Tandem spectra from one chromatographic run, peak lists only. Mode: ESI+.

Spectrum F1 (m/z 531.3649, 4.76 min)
**≤ 10 %** 522.1390 / 409.4618 / 394.3465 / 337.1272 / 322.2237 / 145.0325 / 97.8839 / 87.0012 / 69.0711
**> 50 %** 531.3696

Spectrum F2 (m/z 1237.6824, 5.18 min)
**≤ 10 %** 1102.8364 / 864.3994 / 641.3271 / 619.3463 / 349.1534 / 338.1529 / 316.1692 / 242.1210 / 161.1889
**10–50 %** 327.1687 / 212.0656 / 148.0732
**> 50 %** 337.1497 / 315.1675 / 224.0661 / 202.0840

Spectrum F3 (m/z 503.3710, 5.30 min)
**≤ 10 %** 271.1279 / 90.9770 / 66.8824
**> 50 %** 503.3773 / 435.2504

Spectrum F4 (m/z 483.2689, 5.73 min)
**≤ 10 %** 452.0147 / 401.7590 / 298.1547 / 184.0732 / 117.9650 / 61.9463 / 61.0050 / 57.8963
**10–50 %** 438.2702
**> 50 %** 437.2642

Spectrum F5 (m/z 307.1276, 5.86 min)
**≤ 10 %** 193.0418 / 127.9515
**> 50 %** 307.1278 / 159.0397

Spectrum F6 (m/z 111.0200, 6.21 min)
**≤ 10 %** 98.0071 / 96.0094 / 91.9120 / 89.0020 / 77.9990 / 69.0703 / 55.0549
**10–50 %** 97.0097 / 88.0043
**> 50 %** 87.0042

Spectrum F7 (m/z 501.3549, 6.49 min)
**≤ 10 %** 454.8356 / 91.9134
**> 50 %** 501.3608

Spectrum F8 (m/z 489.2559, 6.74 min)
**≤ 10 %** 435.7577 / 378.1802 / 361.9730 / 332.3813 / 279.8712 / 91.9124 / 82.9454 / 80.9481 / 73.9124
**10–50 %** 489.2585 / 422.2736 / 90.9767
**> 50 %** 421.2695

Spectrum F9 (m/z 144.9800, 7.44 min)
**≤ 10 %** 144.9823
**10–50 %** 103.9556 / 62.9295
**> 50 %** 121.9662

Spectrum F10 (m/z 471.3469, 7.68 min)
**≤ 10 %** 454.3405 / 407.9246 / 399.2856 / 397.3075 / 383.2943 / 353.2828 / 326.2561 / 313.6682 / 311.2365 / 277.8351 / 254.3116 / 196.8736 / 123.0417 / 109.9854 / 104.8620 / 78.9525
**10–50 %** 453.3347 / 354.2899
**> 50 %** 471.3441 / 179.1044

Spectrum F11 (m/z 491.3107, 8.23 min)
**≤ 10 %** 342.2474 / 308.9906 / 179.9583
**10–50 %** 341.2442 / 90.9768
**> 50 %** 491.3116

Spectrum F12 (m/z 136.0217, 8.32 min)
**≤ 10 %** 116.9748 / 109.0767 / 107.9476 / 101.9618 / 98.9946 / 95.0606 / 94.0650 / 91.0546
**> 50 %** 136.0218

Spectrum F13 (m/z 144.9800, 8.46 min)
**≤ 10 %** 144.9822
**10–50 %** 103.9557 / 62.9295
**> 50 %** 121.9662

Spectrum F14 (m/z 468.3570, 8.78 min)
**≤ 10 %** 346.7374 / 294.8372 / 186.0648 / 184.8885 / 66.0904
**10–50 %** 305.2812
**> 50 %** 468.3576

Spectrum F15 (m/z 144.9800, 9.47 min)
**≤ 10 %** 144.9824
**10–50 %** 103.9557 / 62.9295
**> 50 %** 121.9663

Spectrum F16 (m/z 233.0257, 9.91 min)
**≤ 10 %** 174.1283 / 105.0035 / 69.0097 / 56.0479 / 51.0107
**10–50 %** 147.0143
**> 50 %** 104.0084 / 87.9772

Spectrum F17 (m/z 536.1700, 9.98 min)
**≤ 10 %** 415.0371 / 359.0293 / 331.9452 / 283.0320 / 263.9586 / 225.0432 / 223.0646
**10–50 %** 344.9774 / 300.0623 / 281.0510 / 239.0950 / 195.9707 / 167.0556 / 149.0450 / 91.0575 / 73.0471
**> 50 %** 299.0617

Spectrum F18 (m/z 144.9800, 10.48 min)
**≤ 10 %** 144.9822
**10–50 %** 103.9556 / 62.9295
**> 50 %** 121.9662

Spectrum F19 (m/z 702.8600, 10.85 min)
**≤ 10 %** 423.0743 / 408.4316 / 397.2631 / 362.9286 / 340.7430 / 88.8717 / 56.9199
**> 50 %** 226.9520 / 158.9641 / 90.9768

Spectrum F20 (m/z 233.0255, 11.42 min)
**≤ 10 %** 215.0199 / 106.0631 / 105.0039 / 101.9369 / 61.0607
**10–50 %** 147.0146 / 87.9772
**> 50 %** 104.0084

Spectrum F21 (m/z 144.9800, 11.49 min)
**≤ 10 %** 144.9821
**10–50 %** 103.9556 / 62.9295
**> 50 %** 121.9662

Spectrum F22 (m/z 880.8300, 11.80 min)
**≤ 10 %** 472.9005 / 404.9151 / 158.9643 / 64.0660
**10–50 %** 336.9265 / 226.9514 / 90.9768 / 64.9778
**> 50 %** 200.9522

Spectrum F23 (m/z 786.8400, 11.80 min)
**≤ 10 %** 594.0093 / 383.1112 / 284.8625 / 268.1497 / 184.8903 / 108.9513
**10–50 %** 378.9171 / 310.9277 / 242.9408 / 226.9512 / 90.9769 / 64.9780
**> 50 %** 200.9522 / 174.9531

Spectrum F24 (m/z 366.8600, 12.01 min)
**≤ 10 %** 319.3294 / 269.0267 / 220.9064 / 210.8031 / 67.0335 / 55.9981
**10–50 %** 220.9343 / 64.9778
**> 50 %** 90.9768

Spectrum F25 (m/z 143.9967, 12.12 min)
**≤ 10 %** 120.9808 / 120.9651 / 103.9557 / 97.0077 / 88.0233 / 70.0130 / 62.9295 / 60.9582 / 56.9653
**10–50 %** 122.0193 / 121.9662 / 120.0237 / 102.9703 / 79.0181
**> 50 %** 84.9599

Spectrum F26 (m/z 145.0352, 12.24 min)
**≤ 10 %** 145.0355 / 104.0087 / 103.9555 / 102.9703 / 97.0077 / 78.9973 / 62.9295
**10–50 %** 121.9662 / 84.9598
**> 50 %** 122.0193

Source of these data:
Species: Rattus norvegicus
Instrument: Q Exactive
Study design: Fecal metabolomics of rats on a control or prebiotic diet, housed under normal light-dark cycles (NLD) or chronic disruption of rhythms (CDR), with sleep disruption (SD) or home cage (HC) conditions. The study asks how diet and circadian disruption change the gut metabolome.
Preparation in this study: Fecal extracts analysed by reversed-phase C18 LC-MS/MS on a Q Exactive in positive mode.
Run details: treatment: prebiotic diet; material: feces; setting: chronic disruption of rhythms
Data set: ONR Primary - Rat - fecal
Tags: ONR, Stool, metabolomics, sleep, GNPS
